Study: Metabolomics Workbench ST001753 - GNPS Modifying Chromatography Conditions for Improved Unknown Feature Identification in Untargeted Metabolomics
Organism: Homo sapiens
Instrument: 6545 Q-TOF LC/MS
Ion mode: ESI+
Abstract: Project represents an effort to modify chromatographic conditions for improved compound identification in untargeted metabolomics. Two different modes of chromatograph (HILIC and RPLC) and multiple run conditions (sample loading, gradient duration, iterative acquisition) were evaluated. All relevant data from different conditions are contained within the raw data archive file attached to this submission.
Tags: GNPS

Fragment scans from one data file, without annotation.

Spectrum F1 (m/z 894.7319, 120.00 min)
{"mz_array": [69.0719,71.0474,79.0529,95.0455,109.1005,227.1755,228.1832,233.1876,253.1564,253.1944,265.1926,269.2193,293.2237,311.2403,549.4872,550.4870,573.4857,575.4979,579.5223,601.5189,621.4847,621.5353,623.5060,649.5059,826.6958,827.6987,877.7281,894.7388],
 "intensity_array": [47,48,54,67,71,72,41,52,46,46,59,54,180,88,588,67,66,51,45,41,78,56,107,71,999,110,126,363]}

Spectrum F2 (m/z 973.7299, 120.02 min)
{"mz_array": [46.0661,95.0407,109.0973,121.0497,141.0725,226.9480,336.2681,370.0060,450.3638,518.9874,601.5082,641.1497,645.4813,717.4863,770.8468,854.7061,863.6971,913.6418,934.8803,936.3322,941.5999,955.8528,958.7511,973.7249],
 "intensity_array": [41,17,16,262,7,17,7,30,9,8,10,11,11,10,25,17,10,5,7,10,36,12,14,999]}

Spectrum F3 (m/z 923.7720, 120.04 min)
{"mz_array": [46.0661,60.0825,67.0288,120.0548,121.0505,142.1344,226.9489,238.9054,261.2203,264.2402,289.2415,290.2379,301.2075,303.2308,314.2776,315.2549,484.4138,601.4989,602.5092,603.5222,623.4893,626.5079,627.5190,628.5262,678.9772,827.3824,906.7526,923.7640],
 "intensity_array": [246,24,29,46,999,54,55,40,39,43,26,26,26,35,27,25,24,30,26,41,42,32,34,47,21,27,40,385]}

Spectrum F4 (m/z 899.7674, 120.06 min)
{"mz_array": [46.0655,47.0689,60.0814,69.0708,404.9217,566.3085,571.4623,599.4882,600.5055,601.5048,602.5165,832.5734],
 "intensity_array": [999,75,38,11,12,11,17,19,25,24,12,19]}

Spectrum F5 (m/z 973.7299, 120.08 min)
{"mz_array": [46.0642,47.0700,94.0374,121.0496,131.0849,132.0934,226.9448,230.1563,294.9369,335.3203,362.9178,380.2861,422.2994,451.7912,536.0486,623.4955,638.4705,645.4796,646.1232,659.4982,674.5732,729.5218,753.4399,773.6869,862.6916,873.6719,923.0266,973.7226],
 "intensity_array": [16,36,17,653,39,31,46,16,23,10,33,36,17,45,8,15,42,24,11,9,13,9,8,16,12,15,15,999]}

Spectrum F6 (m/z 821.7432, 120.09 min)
{"mz_array": [81.0696,95.0852,109.1013,123.1159,211.2061,212.2050,245.2257,263.2350,264.2398,285.2418,313.2732,519.4373,520.4425,521.4531,522.4574,523.4700,524.4738,525.4755,547.4695,548.4741,549.4786,550.4891,575.5007,576.5048,577.5076,578.5219,604.5355,821.7409],
 "intensity_array": [25,33,24,20,26,17,26,69,53,26,17,24,35,24,65,542,999,61,383,862,93,57,305,755,63,27,39,333]}

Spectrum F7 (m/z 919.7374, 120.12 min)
{"mz_array": [95.0843,109.1021,145.1010,189.1221,201.1279,201.1618,203.1746,217.1548,226.9496,253.2516,269.2245,283.2029,285.2198,287.2369,313.2696,339.2927,369.3445,430.9141,573.4794,599.4985,601.5142,621.4852,623.5029,625.5167,647.5543,751.5793,903.7424,919.7346],
 "intensity_array": [28,51,25,32,24,44,29,30,30,24,25,38,31,64,25,39,27,30,31,382,117,51,112,45,46,23,127,999]}

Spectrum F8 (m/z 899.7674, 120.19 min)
{"mz_array": [45.0344,46.0657,47.0693,60.0813,85.0656,96.0440,177.1632,181.1452,324.9980,351.2263,404.9051,479.3640,549.4807,552.4695,559.8122,571.4601,598.4974,600.4677,600.5034,601.5112,601.8135,602.5082,617.5109,642.3580,688.6336,832.5901,877.0046,882.7551],
 "intensity_array": [22,999,40,35,20,18,36,25,20,17,18,18,46,23,33,30,14,14,88,86,13,100,17,31,17,21,21,23]}

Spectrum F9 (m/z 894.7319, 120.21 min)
{"mz_array": [46.0663,95.0877,105.0669,117.0718,137.1303,161.1285,179.1781,216.1430,245.0291,293.2233,311.2402,313.2698,321.2172,549.3782,549.4860,550.4899,575.4962,597.4780,621.4755,623.5080,649.5177,680.4192,825.6826,826.6976,827.6940,877.7225,878.7143,894.7447],
 "intensity_array": [54,43,41,54,39,78,83,40,68,74,42,83,38,62,582,90,53,59,88,91,64,45,45,999,233,156,52,482]}

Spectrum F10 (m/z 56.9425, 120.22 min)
{"mz_array": [55.9348,55.9775,56.0497,56.1888,56.3011,56.9435,56.9656],
 "intensity_array": [999,6,87,23,29,194,65]}

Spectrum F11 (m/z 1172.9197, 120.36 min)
{"mz_array": [142.0229,165.0898,205.1226,217.0835,226.9489,270.9748,438.1904,482.3146,569.3702,570.3969,603.5332,604.3416,604.5391,605.1746,605.5057,605.5391,744.5516,745.5591,746.0037,746.6227,748.6396,900.5646,900.6381,901.6711,966.4175,1059.4530,1090.5344,1172.9164],
 "intensity_array": [87,18,32,19,138,21,17,15,16,18,666,18,65,13,18,27,999,97,17,21,24,22,21,22,13,29,22,907]}

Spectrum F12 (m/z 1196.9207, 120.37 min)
{"mz_array": [142.0243,165.0866,251.1181,341.3022,361.2695,389.3036,428.3675,429.3689,569.3780,570.3870,571.5190,627.4093,627.5338,628.4698,628.5407,721.8026,766.5213,767.5425,768.5530,769.1530,769.5547,769.8923,851.8018,911.7849,1181.1941,1196.9146],
 "intensity_array": [18,16,21,96,26,33,20,38,20,67,10,12,621,10,80,13,29,16,936,13,73,18,12,30,12,999]}

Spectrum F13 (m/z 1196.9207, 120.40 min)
{"mz_array": [49.8978,165.0899,203.1766,287.2264,341.3017,343.2668,429.3808,482.3152,560.4750,570.3868,604.5306,608.8750,627.4702,627.5297,628.5330,766.5426,767.5359,768.5530,768.6934,769.2731,769.5605,814.6881,826.7016,870.4207,1050.6953,1061.7253,1179.0415,1196.9153],
 "intensity_array": [11,29,12,13,13,18,25,14,16,109,15,27,16,572,97,27,49,994,12,12,184,15,14,10,23,10,33,999]}

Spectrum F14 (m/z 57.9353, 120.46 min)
{"mz_array": [42.0340,43.0426,43.0694,56.0501,57.9355],
 "intensity_array": [192,178,5,27,999]}

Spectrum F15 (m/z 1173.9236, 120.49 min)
{"mz_array": [90.9770,95.0856,142.0278,226.9518,294.9351,461.2779,570.3412,570.3867,571.3783,571.4032,603.4313,603.5309,604.5366,605.0781,605.5507,744.4761,744.5511,745.5562,746.5500,756.5573,825.6870,838.6036,901.7227,902.7233,1105.4457,1105.5826,1111.5963,1173.9192],
 "intensity_array": [60,59,65,65,40,25,24,64,25,27,18,464,644,14,26,28,381,797,28,25,30,22,52,29,21,24,20,999]}

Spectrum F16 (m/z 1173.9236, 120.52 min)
{"mz_array": [142.0251,165.0895,206.1213,226.9476,306.2704,460.2726,570.3904,571.4031,603.5362,603.6738,604.5341,605.5302,743.2434,744.5556,745.0258,745.3106,745.3867,745.5562,746.0344,746.2031,746.5621,746.8594,901.7230,902.8052,1071.8618,1119.6422,1149.1938,1173.9164],
 "intensity_array": [48,38,11,22,14,44,92,37,306,23,486,65,11,365,11,11,15,593,11,20,77,12,28,11,25,19,14,999]}

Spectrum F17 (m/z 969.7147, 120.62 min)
{"mz_array": [64.9758,88.1111,90.0923,100.1102,137.1283,226.9448,354.8871,597.4817,632.5703,639.0134,649.5186,697.6171,704.5264,857.6651,865.7283,873.7987,895.6584,901.7234,902.4363,902.5870,902.7297,905.7383,953.7391],
 "intensity_array": [31,74,153,17,19,23,11,15,13,16,33,11,17,11,18,13,15,999,21,10,211,12,18]}

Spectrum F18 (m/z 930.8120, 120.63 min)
{"mz_array": [55.0538,90.0933,100.1110,137.1300,165.1611,184.0687,226.9483,233.2219,243.2105,261.2201,345.2776,385.2963,442.8735,462.3607,488.3812,585.4828,599.5014,600.5134,601.5217,603.5334,615.4918,617.5104,757.6190,800.6470,863.7372,881.7553,882.7499,886.8427],
 "intensity_array": [157,84,128,84,74,107,113,82,300,289,62,83,80,58,57,88,532,82,95,396,84,113,63,82,99,999,134,66]}

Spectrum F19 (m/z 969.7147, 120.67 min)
{"mz_array": [62.0615,88.0740,90.0907,197.0880,226.9541,623.4969,629.4102,637.8279,649.5014,675.4057,676.4160,713.5018,734.7985,776.5357,901.7247,902.3835,902.7240,909.6680],
 "intensity_array": [16,23,149,31,10,18,16,16,16,13,18,10,14,13,999,11,243,18]}

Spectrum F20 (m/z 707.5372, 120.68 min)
{"mz_array": [46.0638,64.9768,149.1281,177.0191,179.0677,184.0729,215.1240,233.2227,339.1920,339.6805,340.1932,410.1620,419.3706,627.3135,640.2601,663.4616,707.5345],
 "intensity_array": [10,24,20,15,21,8,33,24,273,9,34,5,37,15,74,38,999]}

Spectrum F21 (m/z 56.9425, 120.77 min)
{"mz_array": [55.9350,55.9645,56.0496,56.2359,56.3742,56.9414,56.9647],
 "intensity_array": [999,13,404,11,17,269,37]}

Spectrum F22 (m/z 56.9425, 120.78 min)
{"mz_array": [42.0103,56.9417],
 "intensity_array": [76,999]}

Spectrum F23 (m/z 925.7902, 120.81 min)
{"mz_array": [46.0658,47.0687,74.0967,643.4677],
 "intensity_array": [999,26,21,11]}

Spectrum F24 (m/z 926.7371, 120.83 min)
{"mz_array": [46.0658,47.0695,74.0965,926.7264],
 "intensity_array": [243,28,101,999]}

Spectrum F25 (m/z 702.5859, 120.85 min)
{"mz_array": [46.0656,64.9775,69.0707,81.0716,86.0952,104.1060,121.1018,125.1320,158.9637,161.1301,184.0723,207.2103,226.9488,233.2262,259.2354,294.9332,301.2118,333.2382,362.9266,367.3323,369.3498,370.3676,383.3171,430.9106,567.0074,640.6765,685.5437,702.5844],
 "intensity_array": [86,71,64,72,50,65,36,40,43,48,130,49,265,94,41,40,56,160,178,46,999,50,40,120,39,37,88,985]}

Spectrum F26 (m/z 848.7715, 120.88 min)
{"mz_array": [46.0661,47.0640,158.9593,184.0734,284.2977,372.9035,430.8673,440.8237,440.8711,456.8522,508.8661,533.8654,547.4711,548.4749,549.4792,550.4745,559.5204,575.4904,576.5071,577.5067,578.4951,579.3855,775.4593,780.5461,781.5511,826.4025,831.7328,848.7617],
 "intensity_array": [999,67,18,23,14,18,14,21,14,14,13,14,32,20,72,13,18,28,132,103,29,17,18,111,15,11,20,98]}

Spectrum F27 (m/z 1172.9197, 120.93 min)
{"mz_array": [44.0498,64.9772,67.0499,69.0684,95.0836,165.0917,292.9522,293.1671,294.9405,312.1552,341.3075,359.9027,428.3592,429.3631,569.3763,570.3914,571.4019,603.5318,604.5330,696.7804,744.5516,745.5502,748.1337,873.6671,875.7018,901.7215,1087.0107,1172.9146],
 "intensity_array": [58,61,24,18,21,57,22,17,33,27,26,14,50,36,14,35,28,513,123,26,999,133,28,12,12,35,16,869]}

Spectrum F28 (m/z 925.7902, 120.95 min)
{"mz_array": [46.0655,47.0692,74.0966],
 "intensity_array": [999,42,23]}

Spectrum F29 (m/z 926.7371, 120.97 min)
{"mz_array": [46.0657,47.0694,55.0536,74.0971,644.4723,926.7262],
 "intensity_array": [331,23,5,112,7,999]}

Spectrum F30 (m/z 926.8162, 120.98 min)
{"mz_array": [46.0659,47.0691,74.0967,79.0532,132.0969,440.8603,621.4825,622.4883,644.4698],
 "intensity_array": [999,86,366,28,17,16,18,29,24]}

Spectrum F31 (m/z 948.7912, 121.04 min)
{"mz_array": [46.0660,64.9761,266.8930,366.2672,394.3010,603.5270,605.5377,608.8211,608.8753,625.5135,676.8587,744.8322,895.7190,902.8298,902.9256,948.7961],
 "intensity_array": [999,59,11,27,12,33,24,11,26,28,37,23,32,15,10,103]}

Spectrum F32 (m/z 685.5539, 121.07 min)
{"mz_array": [73.0457,81.0694,85.0996,95.0841,109.0993,121.0997,139.1467,147.1133,161.1330,175.1430,215.1753,217.1927,233.2241,249.1466,250.1537,257.2273,272.2385,273.2532,287.2701,297.0919,302.2149,316.1951,317.2042,369.3485,370.3519,556.5002,617.6948,685.5536],
 "intensity_array": [117,201,183,217,98,237,100,80,122,82,97,130,136,82,79,117,92,139,77,157,120,120,81,999,213,101,81,416]}

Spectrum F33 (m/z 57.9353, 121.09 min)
{"mz_array": [42.0348,43.0420,57.9350],
 "intensity_array": [150,91,999]}

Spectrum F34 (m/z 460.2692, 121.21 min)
{"mz_array": [46.0659,61.0282,64.9787,67.0526,75.1038,89.0582,90.9765,99.0414,109.1000,119.0865,123.1157,135.0789,164.0804,177.9069,192.9789,193.1374,248.9027,281.1338,317.1797,318.1804,320.1957,325.2101,346.2143,367.8023,404.2374,427.8229,428.3630,431.2806],
 "intensity_array": [999,86,27,112,75,79,96,49,30,288,39,51,27,78,95,75,80,37,95,62,92,72,25,39,77,392,54,25]}

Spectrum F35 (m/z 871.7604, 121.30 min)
{"mz_array": [189.1640,203.1787,269.2247,270.2268,285.2436,287.2341,288.2387,311.2572,313.2728,314.2757,523.4588,549.4876,550.4902,551.4908,571.4673,572.4729,574.4941,575.5035,576.5049,578.5159,597.4839,598.4901,599.5015,600.5048,626.5223,854.7303,855.7374,871.7574],
 "intensity_array": [49,115,135,57,34,216,137,44,68,46,34,595,999,66,44,80,78,59,46,45,111,205,121,124,82,228,47,500]}

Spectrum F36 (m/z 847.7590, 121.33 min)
{"mz_array": [46.0656,55.0542,67.0541,81.0702,83.0846,90.9768,135.1162,149.1322,167.1429,237.2199,238.2247,265.2496,266.2495,547.4734,548.4734,549.4805,550.4921,574.4848,575.5031,576.5065,577.5057,601.5189,602.5172,603.5259,604.5377,780.5630,830.7375,847.7542],
 "intensity_array": [109,13,27,40,44,15,14,13,17,14,28,35,19,335,701,59,54,23,470,999,60,22,19,23,70,22,34,258]}

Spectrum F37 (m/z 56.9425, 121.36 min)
{"mz_array": [55.9347,56.0491,56.1189,56.9425,56.9654],
 "intensity_array": [999,222,26,238,31]}

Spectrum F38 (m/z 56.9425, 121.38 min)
{"mz_array": [55.9349,56.0496,56.9421],
 "intensity_array": [999,253,183]}

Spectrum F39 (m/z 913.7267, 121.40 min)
{"mz_array": [57.0706,60.0817,61.0833,74.0969,221.2215,226.9493,227.9485,316.2354,457.5359,518.8183,549.4859,602.5154,603.5290,605.5363,605.9742,609.4771,613.4803,671.4835,709.1329,709.8810,777.7097,780.8119,813.7408,831.9900,867.5189,895.8959,896.7277,913.7224],
 "intensity_array": [58,194,26,93,18,37,36,17,15,15,50,30,44,29,10,13,13,10,8,23,19,8,19,21,10,23,13,999]}

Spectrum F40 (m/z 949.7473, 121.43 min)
{"mz_array": [46.0658,47.0681,71.0599,72.0790,105.0681,121.0501,147.1190,226.9493,339.0722,387.2850,420.9180,554.8323,564.7471,599.4816,621.4849,645.4822,660.2462,677.8608,678.6494,746.3743,781.0755,801.5402,817.6472,850.9509,870.5452,877.6801,881.5176,936.8364],
 "intensity_array": [999,321,135,132,173,289,58,111,82,76,47,26,24,131,53,137,77,42,87,21,91,80,34,21,44,36,41,40]}

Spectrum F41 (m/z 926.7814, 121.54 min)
{"mz_array": [46.0658,47.0679,67.0549,74.0968,83.0864,86.0968,131.0848,226.9461,595.4591,669.4865],
 "intensity_array": [999,67,28,292,17,12,11,28,13,12]}

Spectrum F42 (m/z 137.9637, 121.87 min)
{"mz_array": [51.9419,52.9476,62.9968],
 "intensity_array": [821,999,147]}

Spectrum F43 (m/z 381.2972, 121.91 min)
{"mz_array": [61.0378,61.0643,82.0671,91.0537,121.0608,141.1239,163.1512,173.0926,176.9211,176.9928,187.1086,213.9913,235.2363,250.9581,266.2827,275.9912,289.1299,323.2456,338.3842,361.0601,381.2919],
 "intensity_array": [384,19,25,523,257,132,70,62,407,113,30,75,120,81,359,248,150,53,45,428,999]}

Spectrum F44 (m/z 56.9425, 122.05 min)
{"mz_array": [40.0318,41.0378,41.3256,56.9430],
 "intensity_array": [588,271,262,999]}

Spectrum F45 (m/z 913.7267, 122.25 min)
{"mz_array": [85.0737,86.0957,90.9761,101.0584,319.2479,339.2229,353.2515,421.8564,510.4037,549.4567,559.2339,599.5024,601.6183,603.5216,605.5565,610.5047,611.5124,632.6271,632.9362,633.6359,657.4781,709.8654,710.7830,810.5305,853.6865,895.8636,896.7304,913.7205],
 "intensity_array": [28,160,71,37,14,10,12,12,20,39,83,18,23,27,18,12,56,57,38,18,39,26,34,47,24,42,60,999]}

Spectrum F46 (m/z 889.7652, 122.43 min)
{"mz_array": [57.0703,59.0601,60.0555,60.0812,61.0399,61.0852,62.0604,69.0696,100.1122,107.0846,205.1900,285.2375,300.1516,331.1804,387.0977,547.4681,549.4840,550.7174,573.4764,575.5013,576.5032,583.4644,601.5157,603.5344,621.4581,829.7357,871.8566,873.7285],
 "intensity_array": [18,34,17,999,66,56,36,14,32,20,17,24,15,32,18,35,45,15,20,46,18,24,31,70,21,25,17,14]}

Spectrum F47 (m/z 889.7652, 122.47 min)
{"mz_array": [44.0509,45.0571,59.0602,60.0555,60.0810,61.0396,61.0849,62.0594,100.1096,226.9527,289.2448,409.9219,549.4716,573.4847,575.4956,577.5132,591.4946,601.5206,603.5305,606.4151,618.8438,621.4882,871.8524,880.6140],
 "intensity_array": [48,28,28,103,999,36,26,11,49,22,23,16,10,45,48,40,14,63,74,11,21,27,12,16]}

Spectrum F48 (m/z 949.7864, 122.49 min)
{"mz_array": [46.0660,47.0680,72.0808,121.0509,133.0853,281.0069,297.2170,299.2967,306.2721,331.2541,370.0625,391.3177,473.8576,609.8854,610.8745,611.4646,661.8178,663.3807,702.8423,737.0950,847.7787,853.9797,915.8339,932.7287,932.7711,949.7731],
 "intensity_array": [620,110,26,999,43,57,27,29,16,39,13,25,22,28,16,53,17,13,18,20,23,14,20,32,21,289]}

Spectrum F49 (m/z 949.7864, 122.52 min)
{"mz_array": [46.0655,47.0681,64.9783,115.0565,115.1110,120.9800,121.0502,121.0993,151.0726,226.9490,404.9110,449.9508,473.7607,573.7380,579.2339,582.8655,602.5062,611.4729,637.4853,651.5204,677.8658,745.8619,746.7736,813.5720,881.5137,882.0639,940.1232,949.7880],
 "intensity_array": [815,97,30,45,55,42,999,15,88,74,27,18,78,14,57,26,52,89,39,60,72,35,27,37,27,30,32,210]}

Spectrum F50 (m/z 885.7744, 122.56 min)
{"mz_array": [81.0723,83.0861,95.0851,97.0991,139.1038,151.1439,155.1464,169.1541,245.2187,249.1885,263.2497,338.2735,363.3102,410.8419,465.2081,540.4963,574.4816,587.4974,588.5083,592.5333,599.4977,600.5059,605.6050,672.8749,716.5822,820.6157,868.7555,885.7718],
 "intensity_array": [75,124,170,76,76,111,116,96,132,55,103,70,68,54,54,66,70,368,999,58,327,466,95,97,66,58,231,789]}

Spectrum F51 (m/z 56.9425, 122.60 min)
{"mz_array": [41.0382,56.9418],
 "intensity_array": [690,999]}
